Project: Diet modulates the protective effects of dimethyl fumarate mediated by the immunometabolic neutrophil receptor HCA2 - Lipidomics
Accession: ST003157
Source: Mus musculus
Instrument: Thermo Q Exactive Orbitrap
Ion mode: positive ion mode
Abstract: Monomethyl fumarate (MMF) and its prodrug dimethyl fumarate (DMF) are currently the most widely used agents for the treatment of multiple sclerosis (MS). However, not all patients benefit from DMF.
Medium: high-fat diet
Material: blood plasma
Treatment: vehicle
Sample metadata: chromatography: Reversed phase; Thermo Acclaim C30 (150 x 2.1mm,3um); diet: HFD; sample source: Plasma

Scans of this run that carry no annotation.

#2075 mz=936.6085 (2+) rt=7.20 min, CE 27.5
133.0867	346
137.7684	41
177.1124	93
180.5722	53
194.7832	59
281.3784	58
307.2662	99
309.2790	999
361.6819	77
758.5411	86

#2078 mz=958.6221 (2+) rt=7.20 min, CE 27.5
133.0861	338
154.3442	45
158.4026	40
159.5147	45
177.1124	69
222.0929	46
309.2795	999
310.2835	278
311.2953	71
415.3967	60
696.8286	71
1747.0165	94

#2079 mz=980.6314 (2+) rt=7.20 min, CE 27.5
141.5870	54
155.5121	65
177.1130	112
198.4782	72
205.1136	69
309.2795	999
322.9505	78
335.2268	83
382.4094	74
384.9893	82
455.1731	89
477.9478	124
593.4594	193
644.4756	101
717.4620	108
727.9705	97
738.6187	106
776.5238	182
1448.1598	127
1665.8634	125

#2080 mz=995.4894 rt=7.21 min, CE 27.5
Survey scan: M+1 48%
89.0603	385
91.9490	271
91.9536	340
216.2187	235
309.2791	418
418.4420	270
540.4756	999
664.4668	838
723.5342	375
976.2710	319

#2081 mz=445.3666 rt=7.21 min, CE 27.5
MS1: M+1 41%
57.0703	500
91.9525	999
103.8512	521
139.0759	520
151.0759	606
177.0929	566
198.1767	546

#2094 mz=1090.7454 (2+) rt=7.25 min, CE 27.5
177.1118	59
225.1854	46
231.3901	53
260.9414	50
309.2798	999
310.2827	163
488.3960	61
940.3550	67
949.2751	77
1043.0851	72
1474.1270	86

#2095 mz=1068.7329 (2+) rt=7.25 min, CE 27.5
167.2599	43
184.0739	103
286.4172	46
299.1481	57
309.2797	999
310.2846	89
312.1474	52
360.3375	52
406.1976	56
436.7365	58
476.9249	55
551.1848	52
561.9095	58
598.4031	59
622.7538	60
1201.3007	68
1520.4323	62
1732.2472	97
1915.0330	77

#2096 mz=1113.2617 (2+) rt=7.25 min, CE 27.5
247.6428	93
260.9151	94
269.4020	84
309.2794	999
318.9527	98
609.3843	122
628.9156	112
779.1888	126
1148.6660	130
1982.9280	146

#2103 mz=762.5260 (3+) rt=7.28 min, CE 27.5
177.1124	62
184.0737	125
309.2799	999
310.2830	100
621.4899	117
733.0151	53
800.4144	52
960.5082	44
991.5087	57
1088.9537	49

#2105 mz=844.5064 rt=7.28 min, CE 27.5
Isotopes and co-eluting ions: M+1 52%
65.9394	53
86.0966	211
91.9500	136
146.9823	550
153.0573	42
184.0740	399
285.2432	57
571.4692	111
593.4561	999
717.4496	297
776.5171	167

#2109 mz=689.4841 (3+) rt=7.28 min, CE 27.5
184.0740	645
193.6476	141
309.2784	999
402.6585	210
492.9679	208
554.1543	219
639.4427	233
685.3411	255
791.0167	268
1011.7513	267
1961.1750	303

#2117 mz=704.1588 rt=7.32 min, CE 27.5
89.0601	42
184.0739	999
185.0776	88
309.2790	94

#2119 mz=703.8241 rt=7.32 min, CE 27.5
86.0967	40
89.0600	49
91.9520	51
184.0739	999
185.0774	274
186.0783	127
309.2796	127

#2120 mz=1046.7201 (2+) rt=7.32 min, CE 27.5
175.3084	42
177.1605	46
184.0734	73
192.0405	57
216.4566	41
230.6394	48
309.2793	999
372.2032	62
538.2130	71
669.4922	118
683.2581	61
793.4792	75
1080.8857	67
1166.8207	71

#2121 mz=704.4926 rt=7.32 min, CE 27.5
184.0739	999
309.2798	60

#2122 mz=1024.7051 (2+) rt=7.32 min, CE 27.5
197.9779	55
231.4686	54
309.2795	999
310.2841	93
334.2644	80
440.6019	80
498.0518	65
581.2087	86
601.6750	92
637.2374	79
808.5694	80
1479.5669	94

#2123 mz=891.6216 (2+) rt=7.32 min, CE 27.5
128.4026	123
133.0856	534
173.6862	160
217.0409	177
229.1273	181
252.0769	185
252.8927	179
263.3044	183
309.2791	999
734.1229	234

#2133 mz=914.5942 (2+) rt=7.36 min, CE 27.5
133.0864	268
177.1122	55
224.9011	45
307.2633	84
308.2685	62
309.2794	999
310.2840	84
364.1412	47
393.5169	50
419.2314	59
596.3607	63
619.4741	111
743.4674	92
1061.2317	59

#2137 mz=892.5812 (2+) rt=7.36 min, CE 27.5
130.1903	50
131.0705	53
133.0856	290
229.0133	67
273.7373	67
286.1156	68
307.2641	84
309.2798	999
310.2816	116
494.4229	70
756.8884	86
1142.0178	88

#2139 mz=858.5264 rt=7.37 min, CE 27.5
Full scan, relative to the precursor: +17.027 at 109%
71.0432	305
81.0702	345
89.0600	294
91.9486	999
91.9546	478
133.0863	407
146.9825	538
184.0744	768
185.0778	331
325.3663	336
360.7346	349
388.7283	405
778.3626	337

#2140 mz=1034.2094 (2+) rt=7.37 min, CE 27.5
177.1139	182
180.0650	141
208.3273	159
263.9424	160
283.2638	999
309.2794	899
507.6543	192
610.3524	211
821.1142	240
830.9977	284
894.1109	225
954.0083	241
1021.8738	257
1200.7166	300
1454.2983	260

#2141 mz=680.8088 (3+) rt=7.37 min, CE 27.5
184.0733	999
309.2826	759
418.7036	539
544.1288	700
652.5256	577
1007.5183	724
1118.0909	842
1433.7504	801
1819.5594	723

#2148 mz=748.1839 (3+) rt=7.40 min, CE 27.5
158.2611	40
170.0067	41
177.1128	95
184.0738	251
185.3704	47
196.3183	48
211.4689	53
246.6979	55
252.3161	58
288.4615	52
306.5278	62
309.2797	999
310.2832	180
372.7460	79
461.9348	64
626.8550	71
828.0176	73
1499.3977	94
1648.3214	88
2050.5576	97

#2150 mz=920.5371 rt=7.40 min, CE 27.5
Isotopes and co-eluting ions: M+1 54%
86.0966	208
146.9822	428
647.5042	55
669.4872	999
793.4818	165
852.5514	105

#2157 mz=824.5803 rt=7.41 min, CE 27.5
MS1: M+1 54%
91.9484	112
91.9543	115
184.0739	999
209.0376	60
286.7365	51
386.1380	50
499.3196	46
603.1812	52
614.5090	51

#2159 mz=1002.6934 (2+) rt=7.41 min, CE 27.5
177.1122	60
200.7021	53
309.2794	999
310.2839	183
372.3680	52
669.4900	85
716.7334	66
1262.3260	69
1302.7549	69
1837.0729	71

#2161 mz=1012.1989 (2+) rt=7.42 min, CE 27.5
146.1659	186
146.5026	125
179.8717	145
207.2822	184
248.1209	189
283.2631	964
300.2487	182
309.2780	999
310.2820	255
660.6771	289

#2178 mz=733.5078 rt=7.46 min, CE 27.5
86.0967	44
89.0599	75
91.9513	58
133.0864	53
184.0740	999
185.0775	360
186.0785	310
309.2788	121

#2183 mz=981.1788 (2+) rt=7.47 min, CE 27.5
137.0600	57
139.7330	49
159.4956	50
265.5856	73
273.4316	68
279.6468	87
309.2799	999
310.2825	199
368.8522	85
403.4081	75
493.3571	87
503.5225	82
717.3990	104
830.3676	98
1322.4707	102

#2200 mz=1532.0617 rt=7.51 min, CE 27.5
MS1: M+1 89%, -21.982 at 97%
112.6800	261
117.6158	196
121.9781	215
141.4792	264
146.9819	815
176.4793	272
416.0897	253
547.4750	299
569.4538	626
619.4669	999
802.5266	319

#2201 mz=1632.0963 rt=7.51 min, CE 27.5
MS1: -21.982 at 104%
146.9821	537
169.4047	173
309.6054	285
619.4694	871
620.4768	758
669.4894	999
670.4952	788
743.4630	395

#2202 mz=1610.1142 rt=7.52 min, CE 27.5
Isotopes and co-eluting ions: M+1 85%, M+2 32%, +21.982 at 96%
110.8677	40
119.5398	40
129.3014	45
151.6929	47
160.9315	45
161.1731	45
184.0739	999
208.7222	60
255.0614	60
313.5493	65
325.2300	69
422.0678	78
461.8209	71
669.4937	99
672.3201	88
1104.1710	93
1184.2939	98

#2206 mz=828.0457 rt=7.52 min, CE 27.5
86.0968	196
91.9521	259
133.0874	61
146.9822	311
184.0740	999
185.0780	117
389.0502	44
573.4417	47
586.0810	47
644.4695	214
645.4828	168
651.2466	47

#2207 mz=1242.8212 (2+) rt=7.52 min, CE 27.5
299.5293	277
460.3278	285
516.1955	327
619.4713	414
669.4888	999
802.5447	365
1044.1659	348
1319.5623	348

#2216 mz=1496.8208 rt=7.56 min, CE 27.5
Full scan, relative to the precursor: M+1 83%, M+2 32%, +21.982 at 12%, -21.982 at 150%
986.6511	112
1173.7065	40
1189.7375	999

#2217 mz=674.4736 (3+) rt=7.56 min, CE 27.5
148.4135	104
161.1924	89
163.9329	90
170.2675	89
279.9052	102
309.2799	999
483.3082	146
637.9386	149
761.1519	177
1515.2814	165

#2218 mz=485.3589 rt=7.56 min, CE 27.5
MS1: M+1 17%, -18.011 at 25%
91.9490	465
91.9548	625
219.0639	438
280.9962	327
342.3333	359
398.3326	347
485.3611	999

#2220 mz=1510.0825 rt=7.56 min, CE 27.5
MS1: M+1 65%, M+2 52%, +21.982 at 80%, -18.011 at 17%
146.9828	136
184.0737	999
357.7730	104
429.0684	90
569.4576	102
991.7521	95
1169.0607	101

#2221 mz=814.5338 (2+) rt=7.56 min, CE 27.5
146.9820	139
184.0741	145
590.2109	43
609.4935	95
631.4722	999
631.5681	58
720.0778	45
755.4647	237
814.5436	90

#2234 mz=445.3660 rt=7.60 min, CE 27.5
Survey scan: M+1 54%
57.0702	398
69.0702	362
79.9688	353
83.0860	353
91.9506	730
318.1230	411
445.3670	999

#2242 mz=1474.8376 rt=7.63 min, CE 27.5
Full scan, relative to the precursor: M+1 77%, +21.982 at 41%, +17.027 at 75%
108.0355	126
126.0554	215
138.0553	281
144.0665	281
186.0769	787
204.0873	999
264.2698	954
290.0864	212
424.7389	155
771.0273	164
902.3792	183

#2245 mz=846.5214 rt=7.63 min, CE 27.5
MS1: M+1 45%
86.0966	398
91.9517	88
146.9822	999
465.2401	42
573.4887	286
595.4716	930
719.4647	403
778.5372	328

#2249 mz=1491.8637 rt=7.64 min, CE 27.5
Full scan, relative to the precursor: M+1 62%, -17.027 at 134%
144.0656	229
146.9825	282
184.0745	208
186.0769	528
204.0867	999
264.2692	576
528.4744	242
555.7350	244
645.4805	297
652.4651	473
711.5349	251
1082.2285	217

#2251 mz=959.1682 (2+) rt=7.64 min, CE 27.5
133.0856	183
309.2794	999
310.2827	156
342.7974	44
411.6933	53
544.5408	58
1284.2615	62
1659.9408	61

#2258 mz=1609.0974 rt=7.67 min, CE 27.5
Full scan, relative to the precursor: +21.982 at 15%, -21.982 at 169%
146.9822	464
178.1081	47
184.0735	247
198.0897	63
349.0023	48
375.5427	48
513.1972	65
595.4717	187
619.4738	263
620.4723	129
623.5063	55
645.4869	999
646.4892	238
669.4882	104
719.4612	106
769.4731	331
770.4851	92
778.5373	94
828.5545	251
934.3200	66

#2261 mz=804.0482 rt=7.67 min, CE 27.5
86.0966	54
184.0739	999

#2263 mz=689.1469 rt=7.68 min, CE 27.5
184.0740	999

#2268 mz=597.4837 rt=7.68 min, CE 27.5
81.0702	758
83.0861	565
91.9481	829
91.9535	999
271.8944	438
329.1375	425
365.3373	440
409.8274	493

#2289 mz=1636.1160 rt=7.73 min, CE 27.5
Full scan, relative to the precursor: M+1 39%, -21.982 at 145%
146.9822	509
184.0740	287
198.0892	61
337.2755	75
623.5086	71
624.5091	73
645.4874	951
646.4908	999
647.4948	345
769.4828	266
770.4817	242
771.4821	123
828.5543	170
829.5613	231
830.5537	90

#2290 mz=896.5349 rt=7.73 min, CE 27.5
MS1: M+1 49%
86.0967	282
146.9822	465
623.5052	64
645.4875	999
769.4793	251
828.5517	144

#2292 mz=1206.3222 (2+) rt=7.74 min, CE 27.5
573.4895	71
595.4715	372
596.4751	84
623.5083	60
645.4877	999
646.4918	277
719.4638	208
720.4689	52
769.4796	410
770.4828	112
778.5381	205
779.5444	58
828.5546	389
829.5562	130
